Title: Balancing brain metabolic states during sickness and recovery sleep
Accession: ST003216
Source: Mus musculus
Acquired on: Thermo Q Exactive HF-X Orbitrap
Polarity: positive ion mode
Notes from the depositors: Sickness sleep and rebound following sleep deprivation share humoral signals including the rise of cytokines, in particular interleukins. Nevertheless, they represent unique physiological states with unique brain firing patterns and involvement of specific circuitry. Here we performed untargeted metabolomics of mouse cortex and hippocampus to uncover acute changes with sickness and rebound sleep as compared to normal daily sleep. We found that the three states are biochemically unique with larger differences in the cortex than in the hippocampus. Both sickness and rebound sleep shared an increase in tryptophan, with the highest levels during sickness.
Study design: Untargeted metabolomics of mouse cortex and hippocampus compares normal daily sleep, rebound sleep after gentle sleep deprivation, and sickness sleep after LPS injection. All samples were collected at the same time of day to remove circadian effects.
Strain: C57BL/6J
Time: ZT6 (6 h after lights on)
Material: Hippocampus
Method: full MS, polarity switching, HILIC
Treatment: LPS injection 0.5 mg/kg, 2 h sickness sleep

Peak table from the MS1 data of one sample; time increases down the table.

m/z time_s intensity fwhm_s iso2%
104.071 1004 4.9e6 21 -
132.102 1004 2.3e6 29 -
135.101 1006 2.5e6 6 -
124.087 1006 9.4e5 38 -
217.998 1007 3.6e6 34 -
171.113 1007 2.9e6 82 -
176.990 1008 6.5e5 23 -
176.967 1008 6.2e5 24 -
352.922 1008 2.6e5 16 -
194.084 1009 4.5e6 45 -
104.071 1009 4.4e6 6 -
130.050 1009 1.9e6 5 -
374.917 1011 4.3e6 151 -
176.952 1011 6.7e5 24 -
574.826 1011 3.6e5 112 -
352.923 1012 2.9e5 23 -
132.102 1013 2.2e6 23 -
98.984 1013 1.1e6 20 -
550.880 1015 2.5e6 147 -
130.050 1017 2.1e6 8 -
122.081 1018 2.9e6 21 -
105.074 1020 2.9e5 166 -
135.101 1021 2.6e6 20 -
212.089 1021 4.3e5 36 -
176.975 1025 6.7e5 25 -
212.100 1025 4.5e5 25 -
194.002 1025 2.7e5 25 -
352.946 1025 2.7e5 43 -
195.088 1027 4.0e5 182 -
130.050 1028 2.1e6 18 -
176.990 1028 6.5e5 30 -
176.954 1028 4.2e5 10 -
902.809 1028 3.6e5 94 -
352.922 1028 3.4e5 20 -
176.967 1029 7.5e5 44 -
176.952 1029 6.9e5 27 -
212.089 1029 4.5e5 32 -
193.993 1029 2.7e5 26 -
193.977 1029 2.6e5 83 -
352.923 1031 3.0e5 20 -
98.984 1034 1.1e6 25 -
132.102 1036 2.1e6 6 -
124.097 1037 2.3e6 25 -
352.947 1037 3.1e5 35 -
135.101 1038 2.8e6 21 -
130.050 1038 2.4e6 17 -
86.060 1038 1.2e6 42 -
114.066 1039 2.9e6 24 -
98.984 1040 1.1e6 6 -
124.087 1040 8.6e5 46 -
194.084 1042 4.5e6 24 -
904.770 1042 4.5e5 116 -
352.922 1044 3.2e5 28 -
193.993 1044 2.8e5 19 -
280.993 1045 7.5e5 159 -
415.931 1046 2.6e5 144 -
122.081 1048 2.8e6 24 -
171.113 1048 2.6e6 8 -
104.070 1049 5.2e6 38 -
194.084 1049 4.9e6 8 -
214.091 1049 2.5e6 63 -
176.951 1049 6.4e5 15 -
114.066 1052 2.8e6 7 -
132.102 1053 2.4e6 6 -
98.984 1053 1.0e6 12 -
124.097 1056 2.3e6 16 -
130.050 1056 2.3e6 9 -
392.914 1056 2.9e5 135 -
160.133 1057 2.7e5 72 -
132.102 1058 2.1e6 7 -
214.099 1058 4.3e5 166 -
212.090 1060 5.4e5 36 -
530.903 1060 3.3e5 135 -
353.938 1062 1.1e6 143 -
176.990 1062 6.8e5 32 -
196.002 1062 4.7e5 156 -
239.967 1063 2.9e5 151 -
217.998 1065 3.3e6 117 -
171.113 1065 2.9e6 25 -
199.987 1065 1.1e6 149 -
880.826 1065 7.3e5 132 -
176.977 1065 5.7e5 7 -
135.101 1066 2.9e6 20 -
352.947 1066 3.3e5 47 -
104.071 1067 5.3e6 20 -
114.066 1067 3.4e6 36 -
124.097 1067 2.5e6 26 -
130.050 1067 2.4e6 10 -
136.022 1067 1.6e6 90 -
86.060 1067 1.4e6 41 -
119.085 1067 3.5e5 94 -
132.102 1069 2.3e6 8 -
212.089 1069 5.0e5 28 -
212.090 1069 4.8e5 11 -
352.923 1069 3.8e5 43 -
352.923 1069 3.6e5 38 -
98.984 1071 1.1e6 19 -
176.978 1071 2.6e5 8 -
135.101 1073 2.7e6 15 -
176.951 1073 6.4e5 12 -
130.050 1074 2.4e6 15 -
374.904 1075 4.3e5 138 -
195.001 1075 4.0e5 154 -
88.233 1075 3.3e5 145 -
177.974 1077 9.2e5 156 -
704.862 1079 2.2e6 141 -
176.967 1079 6.0e5 25 -
176.991 1081 5.7e5 5 -
176.968 1084 6.7e5 9 -
352.923 1084 3.7e5 21 -
194.084 1086 4.8e6 36 -
104.071 1086 4.6e6 8 -
104.070 1089 4.6e6 9 -
130.050 1089 2.2e6 5 -
352.948 1089 3.6e5 37 -
194.084 1090 4.9e6 6 -
176.967 1090 6.7e5 25 -
212.069 1090 4.0e5 29 -
728.806 1091 6.5e5 139 -
213.095 1091 3.8e5 164 -
552.844 1092 1.7e6 135 -
124.087 1092 6.3e5 8 -
124.097 1093 2.2e6 7 -
176.976 1093 7.1e5 157 -
176.989 1093 2.9e5 14 -
214.091 1095 2.8e6 105 -
178.975 1095 1.0e6 153 -
212.119 1095 4.2e5 57 -
114.066 1096 2.8e6 15 -
130.050 1096 2.3e6 8 -
143.107 1096 1.6e6 86 -
86.060 1096 1.2e6 23 -
360.920 1096 2.7e5 9 -
550.868 1097 8.1e5 142 -
132.102 1099 2.3e6 25 -
104.071 1100 4.6e6 8 -
171.113 1100 3.1e6 27 -
122.081 1100 2.6e6 16 -
136.062 1100 1.5e6 132 -
212.099 1101 7.6e5 7 -
194.001 1101 4.7e5 7 -
212.102 1101 4.2e5 6 -
176.990 1102 6.5e5 56 -
176.975 1102 6.0e5 64 -
194.084 1106 5.1e6 28 -
104.070 1106 4.8e6 24 -
122.081 1106 2.6e6 5 27
132.102 1106 2.6e6 6 -
354.939 1106 1.1e6 145 -
352.883 1108 2.6e5 125 -
176.967 1109 6.8e5 11 -
212.089 1109 4.7e5 20 -
536.884 1109 4.6e5 124 -
352.922 1109 3.7e5 48 -
352.924 1109 3.7e5 27 -
193.993 1109 3.0e5 39 -
158.961 1110 2.9e6 125 -
132.102 1110 2.0e6 5 -
114.066 1111 3.1e6 17 -
98.984 1111 1.3e6 12 -
213.098 1115 4.8e6 169 -
239.139 1115 3.2e6 196 -
132.102 1115 2.2e6 12 -
194.003 1115 2.9e5 97 -
728.822 1116 5.5e5 79 -
212.121 1116 4.2e5 32 -
529.902 1116 3.5e5 138 -
86.060 1118 1.2e6 9 -
904.783 1118 3.8e5 18 -
352.946 1118 3.1e5 35 -
97.065 1120 3.5e5 157 -
143.107 1122 1.7e6 23 -
124.087 1123 6.6e5 19 -
393.919 1123 4.3e5 89 -
158.961 1125 2.6e6 16 -
130.050 1125 2.4e6 5 -
376.893 1125 1.3e6 97 -
369.961 1125 8.8e5 145 -
217.180 1125 3.2e5 150 -
114.066 1126 2.8e6 21 -
235.966 1126 1.5e6 121 -
98.984 1126 1.1e6 9 -
259.966 1126 6.6e5 110 -
411.917 1126 4.4e5 143 -
148.060 1126 3.0e5 105 -
99.044 1126 2.8e5 88 -
124.097 1127 3.0e6 255 -
115.075 1127 1.5e6 147 -
86.060 1127 1.4e6 210 -
111.080 1127 4.6e5 131 -
352.948 1127 3.0e5 21 -
132.102 1128 2.4e6 11 -
176.952 1129 6.4e5 21 -
904.783 1129 3.1e5 16 -
194.084 1132 4.5e6 32 -
104.070 1132 4.4e6 6 -
143.107 1133 1.5e6 7 -
552.857 1134 1.5e6 90 -
98.984 1135 1.1e6 12 -
129.091 1136 1.2e6 237 -
394.891 1136 8.2e5 159 -
257.977 1136 4.3e5 157 -
176.953 1136 4.3e5 14 -
130.050 1137 2.6e6 119 -
212.101 1137 4.5e5 35 -
104.071 1139 4.2e6 7 -
212.099 1139 7.9e5 7 -
176.991 1139 5.7e5 33 -
212.070 1139 4.7e5 50 -
212.102 1139 4.4e5 6 -
574.839 1142 2.8e5 120 -
104.070 1143 4.6e6 5 -
398.875 1143 3.0e5 25 -
171.113 1144 3.0e6 28 -
119.039 1144 4.7e5 46 -
143.040 1144 4.5e5 57 -
396.899 1144 4.2e5 23 -
212.069 1144 3.2e5 18 -
123.040 1145 4.6e5 159 -
114.066 1146 2.6e6 8 -
136.022 1149 1.3e6 375 -
220.935 1149 6.8e5 23 -
171.113 1150 2.9e6 70 -
271.975 1150 3.2e5 30 -
223.063 1151 1.5e6 14 10
236.938 1151 4.9e5 44 -
416.873 1151 3.4e5 23 -
253.964 1151 3.2e5 52 -
365.207 1151 2.6e5 17 -
212.071 1151 2.6e5 16 -
132.102 1152 2.9e6 41 -
122.081 1152 2.7e6 60 -
374.894 1152 2.6e5 22 -
161.096 1153 8.5e5 16 -
234.185 1153 8.1e5 13 -
194.117 1153 5.2e5 177 -
201.148 1153 4.9e5 13 -
228.196 1154 1.1e6 13 -
280.162 1154 4.7e5 15 -
220.133 1154 3.8e5 13 -
229.180 1154 3.0e5 13 -
327.253 1156 4.1e6 13 -
488.394 1156 4.0e6 11 4
254.948 1156 8.0e5 49 -
419.315 1156 4.5e5 15 -
275.175 1156 4.0e5 11 -
355.284 1157 4.0e6 14 -
310.310 1157 3.4e5 11 -
447.346 1157 2.9e5 15 -
663.453 1158 1.3e6 13 11
544.457 1160 5.0e6 13 5
247.180 1160 1.5e6 11 -
233.190 1160 1.4e6 10 -
383.315 1160 1.2e6 14 -
356.287 1160 9.5e5 11 -
224.201 1160 6.9e5 13 -
250.180 1160 6.6e5 11 -
228.232 1160 5.9e5 10 -
276.930 1160 5.7e5 24 -
200.201 1160 4.0e5 10 -
282.279 1160 4.0e5 10 -
680.480 1160 3.9e5 11 -
172.170 1160 3.7e5 11 -
256.263 1160 3.3e5 9 -
222.185 1160 3.0e5 10 -
212.164 1160 2.6e5 11 -
647.458 1161 1.7e6 9 9
572.488 1161 1.0e6 10 -
191.086 1161 5.7e5 11 -
249.196 1161 4.2e5 11 -
219.047 1161 3.8e5 10 -
210.185 1161 3.1e5 11 -
186.185 1161 3.0e5 10 -
284.294 1161 2.9e5 11 -
205.159 1161 2.8e5 16 -
191.143 1161 2.7e5 11 -
236.074 1162 3.2e5 11 -
250.988 1164 1.1e6 9 -
146.980 1164 8.9e5 22 -
268.014 1164 3.4e5 9 -
311.164 1164 2.8e5 9 -
144.982 1165 2.2e6 23 -
122.096 1165 5.8e5 14 -
195.113 1169 5.9e5 11 -
128.107 1174 5.3e6 45 -
194.085 1176 2.2e6 13 -
124.087 1182 2.6e6 32 -
202.180 1183 4.4e5 59 -
194.085 1184 2.2e6 21 -
104.071 1189 2.4e6 23 -
124.087 1190 3.2e6 8 -
98.071 1192 3.8e5 5 -
902.816 1195 1.2e6 38 21
876.801 1197 3.6e5 36 -
98.071 1204 3.2e5 6 -
128.107 1206 4.5e6 6 -
194.084 1208 1.7e6 8 -
239.139 1210 2.9e6 5 -
124.087 1213 4.3e6 6 -
124.087 1218 5.1e6 10 -
194.085 1218 1.5e6 59 -
85.076 1218 5.9e5 6 -
85.076 1225 6.9e5 5 -
239.139 1233 3.9e6 30 -
85.076 1236 7.9e5 5 -
239.139 1246 4.1e6 7 -
114.066 1249 2.6e6 106 -
85.076 1253 1.1e6 5 -
114.066 1258 2.7e6 11 -
98.071 1258 1.2e6 5 -
112.087 1258 1.1e6 5 -
85.076 1258 1.1e6 5 -
110.071 1258 1.0e6 5 -
122.071 1258 7.2e5 5 -
140.082 1258 6.4e5 5 -
151.097 1258 6.0e5 8 -
97.076 1258 5.8e5 5 -
137.082 1258 5.5e5 6 -
136.087 1258 4.1e5 6 -
163.098 1258 2.7e5 13 -
114.066 1272 2.7e6 64 -
135.102 1273 3.2e6 97 -
98.071 1273 1.2e6 5 -
137.082 1273 4.6e5 7 -
239.139 1274 4.4e6 13 -
125.071 1274 3.2e6 47 -
98.071 1277 1.9e6 5 -
140.082 1277 1.3e6 5 -
73.076 1277 7.8e5 5 -
137.082 1277 6.6e5 5 -
84.056 1277 6.5e5 6 -
152.082 1277 5.1e5 5 -
179.093 1277 4.9e5 10 -
154.097 1277 3.9e5 6 -
87.055 1277 3.1e5 7 -
155.093 1277 2.8e5 17 -
194.084 1278 1.5e6 16 -
85.076 1280 1.9e6 3 -
103.087 1280 5.4e5 5 -
112.087 1283 9.3e5 5 -
110.071 1283 8.6e5 7 -
137.082 1283 8.0e5 6 -
122.071 1283 7.8e5 5 -
97.076 1283 5.5e5 5 -
179.093 1283 4.3e5 6 -
136.087 1283 4.3e5 5 -
152.082 1283 4.0e5 5 -
123.067 1283 3.8e5 10 -
165.077 1283 3.6e5 16 -
138.066 1283 3.3e5 5 -
126.066 1283 3.1e5 6 -
154.097 1283 3.0e5 6 -
125.082 1283 2.9e5 5 -
167.093 1283 2.7e5 6 -
85.076 1286 1.1e6 10 -
152.128 1291 1.7e6 634 -
111.092 1296 2.8e5 15 -
194.084 1297 1.7e6 15 -
85.076 1297 1.6e6 5 -
126.102 1297 4.5e5 17 -
239.139 1298 4.9e6 39 -
103.087 1298 6.0e5 19 -
98.071 1300 3.4e6 6 -
140.082 1300 1.8e6 6 -
112.087 1300 1.7e6 6 -
110.071 1300 1.5e6 6 -
122.071 1300 1.3e6 5 -
137.082 1300 1.3e6 7 -
97.076 1300 8.7e5 6 -
123.066 1300 8.1e5 6 -
136.087 1300 7.9e5 6 -
152.082 1300 7.1e5 6 -
163.098 1300 6.6e5 7 -
151.098 1300 6.5e5 7 -
149.082 1300 6.3e5 7 -
138.066 1300 5.7e5 7 -
95.060 1300 5.6e5 7 -
126.066 1300 5.4e5 8 -
154.097 1300 5.1e5 7 -
167.093 1300 4.6e5 7 -
156.077 1300 4.2e5 7 -
161.082 1300 4.0e5 7 -
202.108 1300 3.9e5 3 -
128.082 1300 3.7e5 7 -
206.103 1300 3.7e5 7 -
108.056 1300 3.5e5 7 -
176.093 1300 3.5e5 6 -
109.076 1300 3.4e5 10 -
209.103 1300 3.4e5 7 -
150.066 1300 3.4e5 7 -
148.087 1300 3.2e5 6 -
169.108 1300 3.1e5 7 -
168.077 1300 3.0e5 5 -
139.098 1300 2.7e5 6 -
117.066 1300 2.7e5 7 -
142.061 1300 2.6e5 7 -
113.071 1303 2.5e6 5 -
125.082 1303 1.1e6 6 -
84.056 1303 8.2e5 7 -
127.087 1303 4.1e5 7 -
